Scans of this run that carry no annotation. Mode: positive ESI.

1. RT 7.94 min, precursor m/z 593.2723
|M/Z|Relative|
|---|---|
|311.2444|4|
|476.2125|4|
|477.2230|6|
|521.2366|5|
|526.2880|4|
|549.2525|4|
|550.2516|8|
|565.2805|4|
|575.2554|11|
|577.2732|5|
|578.2482|10|
|579.2567|9|
|590.4272|4|
|593.2750|100|

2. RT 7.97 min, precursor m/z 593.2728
|M/Z|Relative|
|---|---|
|147.0008|4|
|477.2300|5|
|505.2308|8|
|547.2307|6|
|547.2687|5|
|549.2573|14|
|550.2496|10|
|551.2562|8|
|564.2649|9|
|565.2784|10|
|578.2465|17|
|579.2518|9|
|590.4233|5|
|593.2758|100|

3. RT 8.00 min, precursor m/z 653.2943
|M/Z|Relative|
|---|---|
|247.1610|5|
|349.2120|100|
|350.2104|18|
|464.1867|5|
|577.2708|5|
|579.2582|20|
|580.2583|7|
|581.2740|9|
|595.2983|5|
|607.2486|6|
|620.2825|6|
|651.2356|8|
|651.3152|11|
|653.2969|34|

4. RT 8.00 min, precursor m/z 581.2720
|M/Z|Relative|
|---|---|
|241.1405|9|
|452.1734|7|
|452.2116|8|
|453.2288|13|
|481.2479|12|
|534.5744|7|
|553.2507|12|
|553.2808|22|
|554.2442|11|
|554.2745|7|
|555.2429|10|
|579.2527|9|
|579.4205|7|
|581.2750|100|

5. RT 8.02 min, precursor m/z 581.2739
|M/Z|Relative|
|---|---|
|343.2030|5|
|409.2338|6|
|452.2180|4|
|453.2246|5|
|465.1964|17|
|509.2920|5|
|525.2395|6|
|537.2802|5|
|552.2341|6|
|553.2441|10|
|553.2822|13|
|563.5710|5|
|579.3054|5|
|581.2775|100|

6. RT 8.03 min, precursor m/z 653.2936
|M/Z|Relative|
|---|---|
|327.2232|2|
|346.2019|4|
|349.2117|100|
|350.2134|28|
|351.2171|4|
|352.2226|3|
|479.2095|3|
|551.2375|3|
|579.2595|15|
|580.2670|6|
|581.2768|4|
|582.2673|5|
|651.3162|2|
|653.2977|42|

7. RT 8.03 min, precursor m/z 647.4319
|M/Z|Relative|
|---|---|
|291.8388|3|
|327.2173|4|
|328.2121|3|
|343.1946|100|
|344.1967|24|
|345.1948|4|
|345.2354|3|
|349.2123|4|
|361.2039|13|
|362.2075|3|
|407.2688|3|
|579.2628|3|
|605.3868|4|
|647.4401|4|

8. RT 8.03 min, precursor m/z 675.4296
|M/Z|Relative|
|---|---|
|235.1428|7|
|319.2255|14|
|339.2024|8|
|349.2106|100|
|350.2162|31|
|373.2038|8|
|378.2942|8|
|393.2534|10|
|404.2927|8|
|512.2697|8|
|651.3477|8|
|653.4319|8|
|657.2289|8|
|675.4338|77|

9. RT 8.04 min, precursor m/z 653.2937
|M/Z|Relative|
|---|---|
|347.1854|5|
|349.2125|100|
|350.2152|30|
|351.2214|2|
|435.2173|3|
|478.1998|2|
|480.2191|2|
|507.2263|3|
|519.2231|2|
|579.2590|14|
|580.2642|6|
|581.2730|4|
|651.4768|3|
|653.2935|33|

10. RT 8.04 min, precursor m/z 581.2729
|M/Z|Relative|
|---|---|
|435.2256|7|
|452.2223|11|
|465.1888|10|
|466.1879|8|
|466.2260|7|
|481.2970|7|
|535.2285|7|
|552.2325|7|
|553.2428|16|
|553.2795|15|
|554.2761|8|
|579.2576|7|
|579.3527|8|
|581.2751|100|

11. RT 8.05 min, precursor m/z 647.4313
|M/Z|Relative|
|---|---|
|189.0935|6|
|277.1037|6|
|327.2169|7|
|343.1933|100|
|344.2019|12|
|344.2455|6|
|345.2053|13|
|349.2076|7|
|361.2009|10|
|363.1735|6|
|376.1952|6|
|378.2748|8|
|379.2858|6|
|615.4374|6|

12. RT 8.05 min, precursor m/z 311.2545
|M/Z|Relative|
|---|---|
|118.9359|6|
|158.9675|7|
|160.9889|6|
|169.0184|6|
|197.9583|7|
|224.0965|7|
|258.8676|6|
|265.1528|6|
|306.9033|6|
|308.2681|7|
|309.1628|6|
|309.2064|14|
|309.2339|9|
|311.2563|100|

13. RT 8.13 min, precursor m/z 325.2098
|M/Z|Relative|
|---|---|
|95.0827|4|
|136.0898|4|
|199.0745|5|
|245.1164|4|
|262.1572|4|
|263.2361|5|
|281.1749|5|
|284.0748|3|
|285.2826|7|
|289.2201|3|
|294.2785|3|
|323.2339|6|
|323.3068|5|
|325.2123|100|

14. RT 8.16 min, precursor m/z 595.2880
|M/Z|Relative|
|---|---|
|146.0590|11|
|386.1906|22|
|409.1985|9|
|461.1879|8|
|462.2016|13|
|494.2278|8|
|549.2833|8|
|551.2429|8|
|562.2932|9|
|565.2522|8|
|577.2770|8|
|578.2951|16|
|593.2698|15|
|595.2898|100|

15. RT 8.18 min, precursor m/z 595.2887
|M/Z|Relative|
|---|---|
|182.0982|8|
|386.1834|10|
|395.2010|8|
|461.1933|8|
|490.2667|7|
|503.2222|7|
|535.2698|9|
|545.2245|7|
|550.2798|9|
|561.2845|20|
|562.2904|13|
|578.2885|24|
|579.2912|9|
|595.2893|100|

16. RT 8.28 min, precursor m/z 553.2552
|M/Z|Relative|
|---|---|
|135.0030|9|
|183.1339|8|
|242.0195|9|
|301.2153|9|
|316.0461|12|
|347.1513|8|
|419.1863|18|
|439.2415|8|
|485.2347|11|
|486.8977|9|
|489.7300|8|
|533.2738|8|
|551.3552|46|
|553.2572|100|

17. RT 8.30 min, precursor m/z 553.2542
|M/Z|Relative|
|---|---|
|151.0928|6|
|158.9624|5|
|204.0985|5|
|229.0876|5|
|271.1592|4|
|290.9317|5|
|317.1580|5|
|360.2211|5|
|419.1737|4|
|463.3088|6|
|505.2620|5|
|551.3538|27|
|551.4105|6|
|553.2589|100|

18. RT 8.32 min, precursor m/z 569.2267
|M/Z|Relative|
|---|---|
|69.0178|10|
|170.0781|9|
|176.9782|10|
|223.1707|9|
|226.9593|12|
|362.9298|12|
|415.1544|9|
|430.9177|12|
|458.9534|9|
|510.2036|9|
|524.2849|11|
|567.2855|10|
|567.3594|12|
|569.2301|100|

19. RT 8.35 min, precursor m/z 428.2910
|M/Z|Relative|
|---|---|
|127.1539|2|
|145.1056|2|
|155.0992|2|
|163.1205|3|
|165.0920|7|
|205.1222|3|
|226.9495|3|
|286.1276|2|
|354.2697|2|
|393.3596|2|
|410.3427|2|
|415.2430|2|
|425.3829|3|
|428.2932|100|

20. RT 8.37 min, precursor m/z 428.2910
|M/Z|Relative|
|---|---|
|95.0748|3|
|107.0874|3|
|161.1909|4|
|165.0948|8|
|175.1087|3|
|191.1103|3|
|193.1103|3|
|195.1234|3|
|226.9526|4|
|249.9287|3|
|289.2151|3|
|411.2061|3|
|421.1901|3|
|428.2937|100|

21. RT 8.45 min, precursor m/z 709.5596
|M/Z|Relative|
|---|---|
|185.0270|2|
|201.9884|2|
|240.0603|2|
|353.2629|6|
|354.2764|56|
|355.2217|3|
|355.2773|11|
|356.2892|3|
|375.2366|3|
|378.2780|100|
|378.3685|2|
|378.6883|2|
|379.2800|33|
|380.2836|4|

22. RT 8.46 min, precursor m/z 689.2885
|M/Z|Relative|
|---|---|
|105.0714|8|
|122.0936|11|
|155.9655|5|
|354.2762|100|
|355.2792|71|
|356.2853|11|
|378.2893|5|
|445.1915|5|
|594.2944|5|
|644.3970|7|
|659.3123|7|
|686.4462|5|
|687.3745|6|
|689.2979|10|

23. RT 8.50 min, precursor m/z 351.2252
|M/Z|Relative|
|---|---|
|128.1411|26|
|186.1384|32|
|218.1714|24|
|221.8704|34|
|227.2207|29|
|261.1782|27|
|287.1993|27|
|296.2343|25|
|313.2893|64|
|325.2045|25|
|337.8657|27|
|348.3239|25|
|349.1831|100|
|351.2288|33|

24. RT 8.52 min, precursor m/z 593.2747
|M/Z|Relative|
|---|---|
|220.8990|10|
|226.9087|10|
|447.2167|11|
|461.6778|9|
|480.2144|9|
|503.2327|8|
|505.2190|12|
|506.2598|10|
|533.2533|29|
|534.2589|10|
|547.2253|10|
|560.2751|19|
|565.2699|10|
|593.2759|100|

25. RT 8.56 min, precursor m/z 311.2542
|M/Z|Relative|
|---|---|
|101.1138|5|
|135.1162|5|
|183.0665|4|
|205.1974|5|
|216.1418|5|
|226.0222|5|
|235.1304|4|
|242.9273|4|
|263.2310|5|
|272.2022|6|
|288.1072|5|
|309.1293|16|
|309.2389|8|
|311.2556|100|

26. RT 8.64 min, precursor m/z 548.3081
|M/Z|Relative|
|---|---|
|203.0694|14|
|250.1762|14|
|251.1642|13|
|278.1704|100|
|279.1728|44|
|279.2181|10|
|280.1768|16|
|339.8552|10|
|396.1794|14|
|412.2448|21|
|414.2563|16|
|446.2125|11|
|481.2639|11|
|490.2498|12|

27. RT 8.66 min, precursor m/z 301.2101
|M/Z|Relative|
|---|---|
|109.1014|7|
|123.1178|8|
|145.1154|6|
|160.1441|7|
|226.1212|7|
|233.1208|8|
|257.2465|17|
|258.2517|38|
|259.2524|12|
|259.2778|7|
|268.1167|6|
|299.1994|8|
|299.3144|9|
|301.2123|100|

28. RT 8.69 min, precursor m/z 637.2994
|M/Z|Relative|
|---|---|
|283.2164|14|
|295.1950|23|
|299.1848|16|
|358.3162|15|
|546.2572|12|
|547.2651|25|
|548.2784|15|
|551.4341|13|
|570.3141|15|
|575.2654|48|
|576.2664|18|
|593.3738|14|
|635.4426|27|
|637.3020|100|

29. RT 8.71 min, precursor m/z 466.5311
|M/Z|Relative|
|---|---|
|108.0816|18|
|111.0469|7|
|214.2589|7|
|215.1090|7|
|264.9876|9|
|277.2264|7|
|282.8885|9|
|285.7443|6|
|341.1150|7|
|374.3062|6|
|404.3502|7|
|413.2755|6|
|463.2769|6|
|466.5350|100|

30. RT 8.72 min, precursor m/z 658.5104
|M/Z|Relative|
|---|---|
|199.1194|9|
|212.1143|10|
|295.2021|14|
|299.1258|9|
|301.1547|21|
|301.2104|43|
|302.2084|12|
|313.1934|9|
|377.2306|9|
|380.2937|100|
|381.2978|32|
|404.3470|11|
|460.4049|10|
|656.3782|9|

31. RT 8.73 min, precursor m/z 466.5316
|M/Z|Relative|
|---|---|
|109.0843|7|
|133.0837|6|
|179.1058|7|
|189.1266|6|
|215.1340|5|
|283.1767|6|
|337.3177|6|
|380.2986|6|
|403.0469|7|
|416.0236|6|
|427.1961|6|
|430.3570|6|
|463.2722|8|
|466.5357|100|

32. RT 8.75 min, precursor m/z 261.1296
|M/Z|Relative|
|---|---|
|130.0815|7|
|158.9399|8|
|176.1349|12|
|215.0900|7|
|230.0979|7|
|259.1174|5|
|259.1576|7|
|259.2817|15|
|261.1311|100|

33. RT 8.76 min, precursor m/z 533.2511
|M/Z|Relative|
|---|---|
|220.9359|10|
|236.1358|12|
|470.2405|16|
|471.2508|11|
|486.2029|11|
|487.2514|11|
|490.2329|14|
|500.2236|13|
|515.2473|35|
|516.2459|12|
|517.2527|11|
|518.2360|13|
|531.3800|17|
|533.2542|100|

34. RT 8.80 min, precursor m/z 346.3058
|M/Z|Relative|
|---|---|
|105.0683|6|
|106.0744|8|
|159.9652|6|
|283.1494|8|
|287.1555|5|
|289.8260|5|
|300.8320|7|
|303.1423|5|
|325.0646|6|
|327.2176|6|
|346.3069|100|

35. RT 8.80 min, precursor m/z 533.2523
|M/Z|Relative|
|---|---|
|433.2014|23|
|435.2551|24|
|447.2192|27|
|471.2642|26|
|490.2389|23|
|500.2177|21|
|505.2717|24|
|506.2360|30|
|507.2774|54|
|515.2401|89|
|516.2438|28|
|530.3593|20|
|531.3506|20|
|533.2534|100|

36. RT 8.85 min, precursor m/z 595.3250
|M/Z|Relative|
|---|---|
|421.2390|10|
|422.2395|6|
|465.2258|3|
|480.2440|3|
|494.2704|3|
|507.2782|3|
|522.2950|10|
|523.2911|4|
|523.3215|5|
|524.3112|3|
|550.2984|4|
|567.2947|8|
|568.2878|6|
|595.3275|100|

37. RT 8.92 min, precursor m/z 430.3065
|M/Z|Relative|
|---|---|
|133.0834|6|
|141.1318|6|
|158.9634|6|
|213.1674|7|
|226.9522|36|
|228.9608|10|
|247.2361|6|
|248.1445|6|
|350.2056|7|
|354.8804|7|
|409.3835|6|
|415.2501|8|
|427.2278|7|
|430.3067|100|

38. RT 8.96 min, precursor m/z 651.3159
|M/Z|Relative|
|---|---|
|158.9624|8|
|226.9508|10|
|363.2114|6|
|461.2260|9|
|516.2413|7|
|561.2849|22|
|562.2881|17|
|589.2836|48|
|590.2795|24|
|591.2950|26|
|601.2793|12|
|604.2609|7|
|649.4493|10|
|651.3143|100|

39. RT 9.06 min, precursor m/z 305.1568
|M/Z|Relative|
|---|---|
|131.0867|6|
|170.1095|5|
|173.1391|6|
|186.1982|7|
|228.1036|6|
|239.8539|6|
|303.0523|5|
|303.1062|26|
|305.1586|100|

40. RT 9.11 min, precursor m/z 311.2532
|M/Z|Relative|
|---|---|
|132.8862|7|
|133.1548|9|
|143.0323|8|
|187.0247|7|
|235.1336|7|
|246.0176|7|
|271.2675|8|
|272.2747|7|
|272.3108|7|
|273.2641|7|
|291.2985|7|
|309.1315|13|
|309.2057|13|
|311.2546|100|

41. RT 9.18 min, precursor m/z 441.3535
|M/Z|Relative|
|---|---|
|158.9624|4|
|262.9180|5|
|307.1089|5|
|316.3113|4|
|371.1551|6|
|438.2824|5|
|439.2342|5|
|439.3206|5|
|439.3498|9|
|441.3529|100|

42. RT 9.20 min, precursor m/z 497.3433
|M/Z|Relative|
|---|---|
|161.9778|3|
|223.0610|3|
|226.9526|18|
|362.9278|3|
|395.7281|3|
|417.7258|4|
|425.3260|3|
|463.7890|3|
|464.8912|3|
|494.5652|41|
|495.2937|5|
|495.5722|9|
|495.8038|3|
|497.3449|100|

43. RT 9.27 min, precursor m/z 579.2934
|M/Z|Relative|
|---|---|
|240.1653|4|
|430.9140|6|
|437.1958|4|
|460.2287|6|
|461.2354|7|
|462.2262|5|
|477.2556|5|
|523.2996|4|
|523.3303|5|
|551.2933|5|
|561.2804|12|
|562.2925|17|
|563.2896|4|
|579.2952|100|

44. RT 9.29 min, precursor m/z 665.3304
|M/Z|Relative|
|---|---|
|474.2645|5|
|561.2828|46|
|562.2938|15|
|575.2905|7|
|576.2997|6|
|589.2826|46|
|590.2798|24|
|591.2903|32|
|592.2968|15|
|593.3090|6|
|601.2764|16|
|602.2933|6|
|603.2872|5|
|665.3330|100|

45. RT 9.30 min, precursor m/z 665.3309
|M/Z|Relative|
|---|---|
|473.2312|3|
|501.2712|2|
|515.2434|3|
|561.2841|24|
|562.2880|10|
|575.3008|3|
|589.2797|36|
|590.2822|13|
|591.2945|16|
|592.2949|6|
|593.2950|4|
|601.2816|7|
|663.4119|3|
|665.3337|100|

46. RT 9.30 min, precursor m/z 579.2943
|M/Z|Relative|
|---|---|
|422.2445|5|
|433.2398|5|
|460.2237|10|
|461.2308|9|
|462.2408|7|
|463.2089|9|
|463.2404|6|
|477.2769|6|
|523.3005|4|
|551.2610|12|
|561.2851|21|
|562.2886|21|
|563.2884|5|
|579.2949|100|

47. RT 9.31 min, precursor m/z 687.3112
|M/Z|Relative|
|---|---|
|158.9673|10|
|419.2440|11|
|447.0843|10|
|541.2188|14|
|598.2968|9|
|598.3358|9|
|611.2637|42|
|612.2674|40|
|613.2682|11|
|683.4304|32|
|684.4354|25|
|685.3612|10|
|685.4299|15|
|687.3176|100|

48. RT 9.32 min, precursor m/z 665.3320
|M/Z|Relative|
|---|---|
|517.2521|1|
|561.2858|19|
|562.2864|8|
|563.2924|1|
|575.3005|2|
|589.2802|29|
|590.2841|10|
|591.2946|11|
|592.2977|5|
|593.2910|2|
|601.2784|4|
|602.2845|2|
|619.3220|1|
|665.3340|100|

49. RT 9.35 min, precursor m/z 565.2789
|M/Z|Relative|
|---|---|
|158.9630|12|
|226.9496|7|
|430.9094|7|
|435.2221|9|
|437.2353|8|
|449.1989|10|
|509.2946|8|
|510.2903|8|
|523.2606|7|
|537.2795|17|
|538.2391|9|
|539.2570|9|
|563.2710|7|
|565.2793|100|

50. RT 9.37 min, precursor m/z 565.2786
|M/Z|Relative|
|---|---|
|158.9642|5|
|166.0918|5|
|226.9492|6|
|362.9282|11|
|409.2350|5|
|435.2104|6|
|449.2000|10|
|450.2397|7|
|481.2665|5|
|509.2588|6|
|537.2785|14|
|538.2844|6|
|563.2650|5|
|565.2796|100|

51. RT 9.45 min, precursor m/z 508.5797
|M/Z|Relative|
|---|---|
|179.9934|9|
|226.9446|8|
|242.9241|7|
|256.2610|9|
|272.1693|8|
|306.9030|7|
|311.1468|8|
|313.2075|9|
|382.2914|8|
|417.2413|9|
|423.1037|8|
|442.8607|10|
|481.2834|8|
|508.5816|100|

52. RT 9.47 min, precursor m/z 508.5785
|M/Z|Relative|
|---|---|
|216.0655|8|
|230.1007|7|
|246.1548|8|
|248.1322|7|
|256.2963|7|
|287.1621|8|
|301.2117|7|
|306.9136|7|
|382.3135|12|
|463.3429|7|
|464.1101|7|
|471.1122|7|
|506.3092|9|
|508.5802|100|

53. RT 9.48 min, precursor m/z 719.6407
|M/Z|Relative|
|---|---|
|122.0950|32|
|124.1023|10|
|129.9815|8|
|158.9640|14|
|209.1246|9|
|253.1167|8|
|313.0315|8|
|322.8829|10|
|360.3249|100|
|361.3293|24|
|362.3346|8|
|383.3118|8|
|686.4650|9|
|716.4988|8|

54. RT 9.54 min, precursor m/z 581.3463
|M/Z|Relative|
|---|---|
|226.9534|6|
|421.2393|10|
|434.2510|10|
|435.2538|11|
|436.2625|8|
|522.3010|9|
|523.2939|5|
|535.3068|19|
|536.3098|8|
|561.2911|6|
|562.3004|5|
|579.2969|14|
|579.3481|12|
|581.3467|100|

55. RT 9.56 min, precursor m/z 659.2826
|M/Z|Relative|
|---|---|
|159.0778|3|
|537.2267|5|
|537.7410|4|
|538.2371|5|
|571.2280|4|
|585.2403|5|
|586.2401|6|
|587.2568|11|
|599.2695|5|
|613.2396|11|
|627.2645|4|
|641.2742|7|
|642.2648|4|
|659.2858|100|

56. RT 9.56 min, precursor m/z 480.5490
|M/Z|Relative|
|---|---|
|158.9699|8|
|183.2120|5|
|209.0355|5|
|209.0815|6|
|228.2719|6|
|249.1867|6|
|256.3026|7|
|265.1073|6|
|297.1530|6|
|348.1419|5|
|415.1546|5|
|461.3744|5|
|478.1712|5|
|480.5486|100|

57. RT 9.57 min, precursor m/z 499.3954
|M/Z|Relative|
|---|---|
|158.9658|13|
|165.1261|9|
|198.1683|10|
|226.9488|37|
|288.9119|10|
|292.1176|12|
|313.0914|9|
|362.9288|13|
|388.8610|8|
|430.2902|8|
|496.5757|8|
|497.2751|14|
|497.3434|9|
|499.3948|100|

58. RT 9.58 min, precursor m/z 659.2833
|M/Z|Relative|
|---|---|
|537.2213|7|
|540.2156|3|
|569.2505|4|
|585.2467|12|
|586.2526|6|
|587.2554|5|
|599.2635|8|
|600.2698|4|
|613.2393|4|
|627.2542|5|
|628.2676|5|
|641.2743|6|
|642.2780|4|
|659.2848|100|

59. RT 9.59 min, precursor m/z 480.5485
|M/Z|Relative|
|---|---|
|129.9928|4|
|153.8080|11|
|166.0891|4|
|256.3056|5|
|259.0884|6|
|305.0717|4|
|437.1288|4|
|443.5437|5|
|461.3528|5|
|480.5485|100|

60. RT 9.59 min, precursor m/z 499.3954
|M/Z|Relative|
|---|---|
|158.9673|7|
|168.0983|6|
|180.0976|6|
|226.9514|21|
|233.1903|6|
|283.1090|7|
|294.0970|8|
|294.9339|6|
|295.0809|6|
|321.3004|7|
|371.7226|6|
|496.5579|5|
|496.7220|7|
|499.3947|100|

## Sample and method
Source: Cyanobacteria
MS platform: maXis
Preparation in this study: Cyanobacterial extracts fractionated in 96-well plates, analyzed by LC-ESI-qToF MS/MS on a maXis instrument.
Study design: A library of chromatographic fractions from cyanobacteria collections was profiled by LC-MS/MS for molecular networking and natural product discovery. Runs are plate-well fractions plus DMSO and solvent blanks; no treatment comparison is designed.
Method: LC-ESI-qToF MS/MS, maXis
Data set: Cyanobacteria
